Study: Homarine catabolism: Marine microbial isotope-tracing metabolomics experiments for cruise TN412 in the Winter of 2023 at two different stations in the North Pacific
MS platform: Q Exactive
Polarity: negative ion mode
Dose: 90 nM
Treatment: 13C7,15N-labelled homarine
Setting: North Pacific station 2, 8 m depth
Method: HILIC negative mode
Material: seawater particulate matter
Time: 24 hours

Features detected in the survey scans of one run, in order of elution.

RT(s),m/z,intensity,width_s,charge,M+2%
1244,174.974,4.2e4,19,-,-
1244,145.040,4.2e4,12,-,-
1244,93.019,4.0e4,12,-,-
1245,114.019,2.0e5,25,-,-
1245,61.115,1.8e5,34,-,-
1245,170.046,6.4e4,44,-,-
1245,180.957,6.4e4,113,-,-
1245,226.073,6.2e4,23,-,-
1245,80.024,5.2e4,20,-,-
1245,95.979,4.1e4,21,-,-
1247,148.062,8.8e4,19,-,-
1247,144.019,5.9e4,33,-,-
1247,112.998,5.4e4,45,-,-
1247,178.073,5.3e4,58,-,-
1247,164.057,4.3e4,9,-,-
1247,131.060,4.3e4,6,-,-
1247,230.068,4.2e4,4,-,-
1248,176.082,9.3e4,19,-,-
1248,214.933,6.0e4,9,-,-
1248,197.083,5.8e4,7,-,-
1248,127.014,5.3e4,65,-,-
1248,187.073,5.0e4,10,-,-
1248,181.072,5.0e4,19,-,-
1248,78.918,4.8e4,32,-,-
1248,207.953,4.1e4,13,-,-
1249,211.912,6.0e4,14,-,-
1249,89.023,5.8e4,49,-,-
1249,222.930,5.5e4,148,-,-
1250,61.017,3.5e5,6,-,-
1250,68.024,4.1e4,11,-,-
1251,117.928,4.2e4,57,-,-
1252,243.100,6.2e4,22,-,-
1254,82.048,4.0e4,19,-,-
1256,121.028,1.1e5,33,-,-
1256,145.040,4.2e4,7,-,-
1257,122.024,5.4e4,11,-,-
1257,166.952,4.2e4,15,-,-
1257,160.070,4.0e4,22,-,-
1259,119.035,7.4e4,16,-,-
1259,80.024,6.2e4,34,-,-
1259,170.046,6.1e4,57,-,-
1260,137.035,2.6e5,41,-,-
1260,119.048,7.8e4,10,-,-
1260,132.039,4.8e4,19,-,-
1261,214.081,1.2e5,26,-,-
1262,151.070,5.5e4,16,-,-
1262,61.027,4.8e4,6,-,-
1262,181.072,4.5e4,6,-,-
1263,237.089,6.7e4,16,-,-
1263,92.013,6.0e4,12,-,-
1263,93.020,5.3e4,7,-,-
1263,263.912,4.9e4,23,-,-
1264,230.105,6.1e4,54,-,-
1264,61.037,5.4e4,11,-,-
1264,230.068,4.8e4,17,-,-
1264,66.017,4.7e4,8,-,-
1264,110.037,4.6e4,10,-,-
1265,102.018,4.8e4,45,-,-
1265,249.970,4.5e4,7,-,-
1266,146.046,5.2e4,16,-,-
1267,109.051,4.5e4,10,-,-
1267,149.082,4.2e4,15,-,-
1268,172.070,4.8e4,16,-,-
1270,82.960,5.1e4,6,-,-
1272,185.046,6.7e4,74,-,-
1272,240.089,5.3e4,30,-,-
1272,107.060,5.0e4,23,-,-
1272,78.918,4.5e4,20,-,-
1273,188.057,1.3e5,15,-,-
1273,135.038,7.1e4,63,-,-
1273,152.082,5.0e4,19,-,-
1273,123.067,4.6e4,34,-,-
1274,147.067,4.0e5,138,-,-
1274,116.024,3.4e5,61,-,-
1274,93.033,2.8e5,132,-,-
1274,137.035,2.7e5,30,-,-
1274,113.034,2.4e5,66,-,-
1274,76.003,2.3e5,10,-,-
1274,120.019,2.2e5,30,-,-
1274,94.003,1.8e5,14,-,-
1274,165.077,1.5e5,75,-,-
1274,143.035,9.5e4,19,-,-
1274,118.004,8.9e4,7,-,-
1274,148.062,7.5e4,13,-,-
1274,146.046,7.3e4,14,-,-
1274,103.029,7.2e4,8,-,-
1274,144.019,6.7e4,14,-,-
1274,126.019,6.4e4,30,-,-
1274,164.057,6.1e4,43,-,-
1274,127.014,6.1e4,29,-,-
1274,151.070,5.1e4,28,-,-
1274,153.066,4.8e4,53,-,-
1275,138.066,3.1e5,147,-,-
1275,73.016,2.9e5,14,-,-
1275,119.060,1.4e5,158,-,-
1275,110.024,1.2e5,81,-,-
1275,158.035,1.2e5,31,-,-
1275,107.037,1.2e5,19,-,-
1275,117.045,9.5e4,23,-,-
1275,185.083,9.4e4,35,-,-
1275,85.003,8.4e4,14,-,-
1275,128.034,8.1e4,43,-,-
1275,124.014,6.5e4,31,-,-
1275,246.100,5.8e4,27,-,-
1275,136.014,5.8e4,40,-,-
1275,111.936,4.8e4,22,-,-
1275,197.083,4.4e4,7,-,-
1276,158.046,1.4e5,7,-,-
1276,141.066,6.7e4,27,-,-
1276,239.105,5.4e4,21,-,-
1276,84.021,4.7e4,6,-,-
1276,237.089,4.7e4,16,-,-
1276,145.040,4.6e4,15,-,-
1276,207.953,4.5e4,24,-,-
1276,212.132,4.3e4,13,-,-
1278,61.115,1.6e5,15,-,-
1278,188.093,6.7e4,85,-,-
1279,98.024,4.0e5,114,-,-
1279,98.035,1.7e5,76,-,-
1279,93.028,7.6e4,55,-,-
1279,164.065,6.8e4,81,-,-
1279,131.060,5.0e4,10,-,-
1279,174.974,4.7e4,19,-,-
1280,123.030,7.8e4,30,-,-
1280,189.041,5.8e4,43,-,-
1280,137.071,4.9e4,34,-,-
1280,98.966,4.5e4,6,-,-
1280,68.024,4.0e4,7,-,-
1280,160.062,1.2e5,50,-,-
1280,159.030,9.1e4,15,-,-
1280,208.949,6.2e4,106,-,-
1280,119.043,5.3e4,50,-,-
1281,165.041,7.2e4,60,-,-
1281,108.032,7.2e4,12,-,-
1281,93.019,6.0e4,11,-,-
1281,206.068,5.7e4,41,-,-
1281,187.073,5.5e4,22,-,-
1281,215.093,5.4e4,18,-,-
1281,234.099,5.2e4,16,-,-
1281,197.083,5.0e4,16,-,-
1281,182.047,4.9e4,26,-,-
1281,186.066,4.8e4,13,-,-
1281,134.054,4.7e4,40,-,-
1281,217.084,4.3e4,23,-,-
1281,209.067,4.3e4,6,-,-
1283,61.017,4.3e5,5,-,-
1283,110.035,4.0e5,9,-,-
1284,181.072,5.5e4,48,-,-
1284,132.039,4.5e4,11,-,-
1285,215.009,4.8e4,64,-,-
1286,255.100,6.7e4,65,-,-
1288,218.104,6.1e4,23,-,-
1288,112.014,4.1e4,5,-,-
1289,199.062,9.7e4,66,-,-
1289,109.003,5.3e4,65,-,-
1289,176.065,4.8e4,44,-,-
1289,82.048,4.3e4,10,-,-
1289,135.982,4.2e4,17,-,-
1291,214.081,1.2e5,6,-,-
1291,215.068,4.3e4,23,-,-
1291,257.115,4.3e4,13,-,-
1291,163.070,4.2e4,9,-,-
1292,61.998,1.2e5,33,-,-
1292,64.018,5.2e4,8,-,-
1292,151.062,1.4e5,30,-,-
1293,66.017,6.9e4,31,-,-
1293,96.032,6.8e4,26,-,-
1293,112.003,4.1e4,43,-,-
1296,220.084,7.3e4,105,-,-
1298,272.924,6.9e4,112,-,-
1298,125.071,5.8e4,46,-,-
1298,207.953,5.0e4,18,-,-
1298,83.993,4.6e4,11,-,-
1298,129.045,4.1e4,19,-,-
1299,110.043,1.7e5,142,-,-
1299,100.039,1.3e5,49,-,-
1299,203.093,9.4e4,18,-,-
1299,210.078,9.4e4,15,-,-
1299,71.013,6.3e4,30,-,-
1299,188.082,5.5e4,32,-,-
1299,180.041,5.2e4,19,-,-
1299,126.066,4.4e4,10,-,-
1300,119.024,3.2e5,58,-,-
1300,160.051,3.1e5,21,-,-
1300,177.077,2.8e5,22,-,-
1300,133.040,2.7e5,43,-,-
1300,146.071,2.5e5,73,-,-
1300,96.056,2.4e5,42,-,-
1300,146.035,2.3e5,49,-,-
1300,202.073,2.3e5,105,-,-
1300,108.056,2.0e5,82,-,-
1300,216.089,1.8e5,9,-,-
1300,190.073,1.6e5,106,-,-
1300,201.078,1.6e5,53,-,-
1300,135.030,1.6e5,37,-,-
1300,174.067,1.4e5,48,-,-
1300,108.039,1.4e5,17,-,-
1300,184.062,1.4e5,42,-,-
1300,228.089,1.3e5,15,-,-
1300,97.003,1.2e5,14,-,-
1300,183.067,1.2e5,11,-,-
1300,176.046,1.2e5,9,-,-
1300,142.040,1.1e5,26,-,-
1300,176.057,1.0e5,10,-,-
1300,174.078,9.9e4,26,-,-
1300,94.040,8.9e4,58,-,-
1300,169.051,8.2e4,19,-,-
1300,241.084,7.7e4,57,-,-
1300,217.073,7.0e4,26,-,-
1300,139.061,7.0e4,40,-,-
1300,242.105,6.8e4,19,-,-
1300,207.088,6.0e4,50,-,-
1300,240.089,5.5e4,34,-,-
1300,93.019,5.4e4,15,-,-
1300,123.067,5.2e4,18,-,-
1300,174.041,5.1e4,53,-,-
1300,244.084,5.0e4,22,-,-
1301,101.060,1.5e5,195,-,-
1301,107.037,1.1e5,10,-,-
1301,225.089,8.7e4,31,-,-
1301,158.072,8.0e4,28,-,-
1301,112.998,6.7e4,30,-,-
1301,229.084,6.5e4,13,-,-
1301,69.016,5.3e4,6,-,-
1301,176.065,4.8e4,20,-,-
1301,188.954,4.7e4,4,-,-
1302,121.028,1.4e5,21,-,-
1302,112.050,7.4e4,71,-,-
1302,211.073,5.2e4,36,-,-
1302,103.029,4.9e4,25,-,-
1302,246.100,4.3e4,6,-,-
1303,172.070,5.4e4,13,-,-
1303,212.132,4.5e4,9,-,-
1303,163.051,4.3e4,10,-,-
1304,115.075,2.7e5,252,-,-
1304,112.984,5.8e4,5,-,-
1304,148.112,5.0e4,17,-,-
1304,210.059,1.4e5,19,-,-
1304,190.081,4.6e4,10,-,-
1305,140.965,1.6e5,62,-,-
1305,92.049,1.2e5,112,-,-
1307,61.027,8.4e4,27,-,-
1307,117.928,4.5e4,15,-,-
1308,144.056,2.3e5,93,-,-
1308,96.044,6.9e4,123,-,-
1308,215.093,5.0e4,57,-,-
1308,249.970,4.3e4,12,-,-
1309,137.071,5.2e4,13,-,-
1310,199.073,6.1e4,36,-,-
1310,194.057,6.0e4,6,-,-
1310,136.014,5.4e4,17,-,-
1310,98.966,4.2e4,19,-,-
1310,230.068,4.2e4,12,-,-
1311,61.115,1.5e5,47,-,-
1312,61.017,3.6e5,9,-,-
1312,214.081,1.7e5,81,-,-
1312,186.067,4.7e4,9,-,-
1312,211.912,4.4e4,18,-,-
1312,95.979,4.2e4,6,-,-
1313,94.963,6.7e4,44,-,-
1313,164.057,4.8e4,24,-,-
1314,61.001,3.4e5,20,-,-
1314,61.036,5.0e4,10,-,-
1315,163.050,4.9e4,16,-,-
1315,88.003,4.5e4,8,-,-
1316,204.089,8.9e4,6,-,-
1316,69.016,5.7e4,34,-,-
1316,234.099,4.1e4,11,-,-
1317,190.918,4.7e4,6,-,-
1317,283.637,4.4e4,49,-,-
1317,118.004,4.9e4,42,-,-
1317,153.066,4.4e4,12,-,-
1317,237.089,4.2e4,15,-,-
1317,107.060,4.1e4,6,-,-
1318,192.077,5.7e4,59,-,-
1318,188.954,4.7e4,13,-,-
1319,226.073,4.9e4,27,-,-
1320,239.105,4.7e4,11,-,-
1321,119.024,2.5e5,22,-,-
1321,206.068,5.0e4,27,-,-
1321,123.067,4.9e4,8,-,-
1322,109.941,1.2e5,63,-,-
1322,71.013,5.2e4,9,-,-
1323,61.027,5.4e4,6,-,-
1324,184.937,1.3e5,43,-,-
1325,111.936,5.4e4,34,-,-
1325,194.056,4.6e4,5,-,-
1325,180.041,4.4e4,24,-,-
1325,122.043,4.3e4,15,-,-
1326,137.940,2.3e5,69,-,-
1326,172.070,4.7e4,17,-,-
1326,230.068,4.4e4,10,-,-
1327,110.035,2.5e5,5,-,-
1328,171.138,5.4e4,8,-,-
1329,229.084,6.2e4,30,-,-
1329,103.029,5.7e4,16,-,-
1329,174.974,4.3e4,12,-,-
1329,149.071,4.2e4,13,-,-
1330,61.001,3.7e5,97,-,-
1330,139.062,4.5e4,30,-,-
1331,186.933,5.0e4,37,-,-
1331,255.100,5.0e4,15,-,-
1332,238.948,4.7e4,9,-,-
1332,211.912,4.3e4,5,-,-
1333,61.017,1.9e5,7,-,-
1333,91.021,1.5e5,43,-,-
1333,125.071,6.6e4,48,-,-
1333,188.093,4.8e4,16,-,-
1333,173.977,4.2e4,7,-,-
1333,218.104,4.2e4,14,-,-
1334,245.914,4.4e4,23,-,-
1335,96.032,4.4e4,22,-,-
1335,190.918,4.1e4,17,-,-
1337,139.937,5.6e4,27,-,-
1337,146.046,4.7e4,22,-,-
1338,116.024,2.2e5,12,-,-
1338,170.046,5.1e4,11,-,-
1338,163.051,4.9e4,7,-,-
1339,123.067,5.3e4,18,-,-
1339,220.084,5.1e4,15,-,-
1339,215.068,4.6e4,29,-,-
1339,153.066,4.6e4,13,-,-
1339,83.032,4.1e4,9,-,-
1342,61.998,9.8e4,37,-,-
1342,214.933,5.0e4,61,-,-
1342,141.965,4.4e4,6,-,-
1342,211.073,4.3e4,10,-,-
1342,61.017,3.9e5,11,-,-
1342,73.016,3.3e5,7,-,-
1342,206.068,4.3e4,15,-,-
1343,144.019,4.8e4,17,-,-
1344,156.041,5.9e4,35,-,-
1344,131.043,4.7e4,18,-,-
1344,261.913,4.5e4,18,-,-
1345,116.024,2.2e5,8,-,-
1345,61.036,8.1e4,38,-,-
1345,215.009,5.2e4,32,-,-
1345,182.046,4.8e4,6,-,-
1346,166.952,4.4e4,8,-,-
1349,226.931,4.3e4,16,-,-
1351,133.040,2.0e5,61,-,-
1351,100.039,1.3e5,86,-,-
1351,108.056,1.3e5,6,-,-
1351,121.059,5.5e4,5,-,-
1352,214.081,1.2e5,10,-,-
1352,158.071,6.2e4,6,-,-
1352,96.044,5.0e4,26,-,-
1355,238.948,4.3e4,9,-,-
1355,61.004,4.6e4,19,-,-
1355,212.017,4.3e4,57,-,-
1356,78.918,5.1e4,15,-,-
1356,146.046,4.7e4,32,-,-
1356,239.105,4.3e4,13,-,-
1356,164.057,4.1e4,8,-,-
1357,61.017,2.3e5,8,-,-
1357,164.065,4.6e4,45,-,-
1361,107.037,8.8e4,12,-,-
1361,63.999,7.3e4,455,-,-
1361,98.966,4.9e4,44,-,-
1362,61.001,3.1e5,10,-,-
1362,214.081,1.3e5,48,-,-
1362,188.954,5.0e4,44,-,-
1362,230.105,4.9e4,31,-,-
1362,226.931,4.6e4,10,-,-
1362,170.046,4.4e4,36,-,-
1364,140.965,1.5e5,30,-,-
1365,229.084,5.0e4,19,-,-
1368,196.062,6.1e4,9,-,-
1368,137.071,4.7e4,12,-,-
1370,124.014,4.6e4,23,-,-
1370,228.933,4.2e4,7,-,-
1371,181.072,4.6e4,30,-,-
1371,215.009,4.1e4,27,-,-
1372,139.061,4.6e4,20,-,-
1372,124.039,4.4e4,12,-,-
1374,61.998,9.5e4,71,-,-
1374,66.017,5.6e4,7,-,-
1374,64.005,4.2e4,10,-,-
1374,144.019,4.1e4,18,-,-
1374,149.082,4.0e4,17,-,-
1375,125.071,4.4e4,43,-,-
1376,61.017,4.1e5,7,-,-
1376,61.115,1.5e5,35,-,-
1376,141.066,5.4e4,33,-,-
1378,135.944,1.2e5,57,-,-
1379,164.057,4.2e4,36,-,-
1380,87.044,1.9e5,18,-,-
1380,91.021,1.4e5,29,-,-
1381,264.911,4.0e4,7,-,-
1382,263.912,5.8e4,39,-,-
1383,153.066,4.1e4,19,-,-
1384,108.027,4.1e4,21,-,-
1386,61.017,1.6e5,9,-,-
1386,209.068,5.3e4,8,-,-
1387,61.036,5.9e4,37,-,-
1388,61.004,4.4e4,13,-,-
1389,164.939,5.0e4,31,-,-
1389,190.918,4.0e4,21,-,-
1391,196.062,4.3e4,20,-,-
1393,61.017,1.4e5,7,-,-
